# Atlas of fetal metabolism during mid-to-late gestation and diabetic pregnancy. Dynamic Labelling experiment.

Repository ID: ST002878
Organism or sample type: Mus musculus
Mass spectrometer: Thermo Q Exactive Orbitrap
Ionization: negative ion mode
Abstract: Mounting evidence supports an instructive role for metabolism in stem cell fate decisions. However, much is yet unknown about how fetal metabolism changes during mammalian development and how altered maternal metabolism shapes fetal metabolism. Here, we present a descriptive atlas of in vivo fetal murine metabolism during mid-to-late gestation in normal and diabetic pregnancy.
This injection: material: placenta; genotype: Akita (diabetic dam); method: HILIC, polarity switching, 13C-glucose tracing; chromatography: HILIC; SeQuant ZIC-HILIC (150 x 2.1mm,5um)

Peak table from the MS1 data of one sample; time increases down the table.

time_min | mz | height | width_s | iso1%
7.20 | 546.1699 | 3.8e4 | 15 | -
7.20 | 311.0975 | 3.8e4 | 31 | -
7.20 | 417.1864 | 2.8e4 | 34 | -
7.25 | 145.0967 | 2.1e5 | 18 | -
7.25 | 187.1075 | 1.5e5 | 12 | -
7.25 | 264.1080 | 1.5e5 | 22 | -
7.25 | 225.0981 | 1.4e5 | 25 | -
7.25 | 410.0145 | 1.2e5 | 12 | -
7.25 | 443.1387 | 9.7e4 | 31 | -
7.25 | 140.0104 | 7.5e4 | 22 | -
7.25 | 103.0022 | 6.9e4 | 18 | -
7.25 | 347.0743 | 5.8e4 | 24 | -
7.25 | 379.0679 | 4.6e4 | 15 | -
7.25 | 243.0979 | 3.1e4 | 19 | -
7.30 | 144.0651 | 4.0e4 | 13 | -
7.30 | 202.1184 | 4.0e4 | 19 | -
7.35 | 272.0533 | 2.1e5 | 16 | -
7.35 | 303.0225 | 1.3e5 | 16 | -
7.35 | 132.0340 | 1.2e5 | 26 | -
7.35 | 90.0457 | 1.0e5 | 19 | -
7.35 | 209.9774 | 9.7e4 | 23 | -
7.35 | 142.0496 | 8.3e4 | 29 | -
7.35 | 346.9861 | 4.5e4 | 23 | -
7.35 | 369.0663 | 4.5e4 | 16 | -
7.35 | 283.1039 | 3.9e4 | 19 | -
7.35 | 182.0421 | 3.9e4 | 19 | -
7.41 | 343.0898 | 1.2e5 | 23 | -
7.41 | 196.0214 | 8.4e4 | 13 | -
7.41 | 397.1134 | 3.6e4 | 16 | -
7.41 | 134.9240 | 3.3e4 | 20 | -
7.41 | 198.0770 | 2.5e4 | 72 | -
7.41 | 156.9506 | 2.5e4 | 39 | -
7.41 | 196.9246 | 1.8e4 | 13 | -
7.41 | 228.0632 | 1.6e4 | 20 | -
7.41 | 200.9407 | 1.4e4 | 23 | -
7.46 | 382.0991 | 1.4e5 | 16 | 23
7.46 | 252.0036 | 1.2e5 | 22 | -
7.46 | 231.0593 | 8.8e4 | 13 | -
7.46 | 423.0285 | 5.4e4 | 25 | -
7.46 | 301.9648 | 3.9e4 | 25 | -
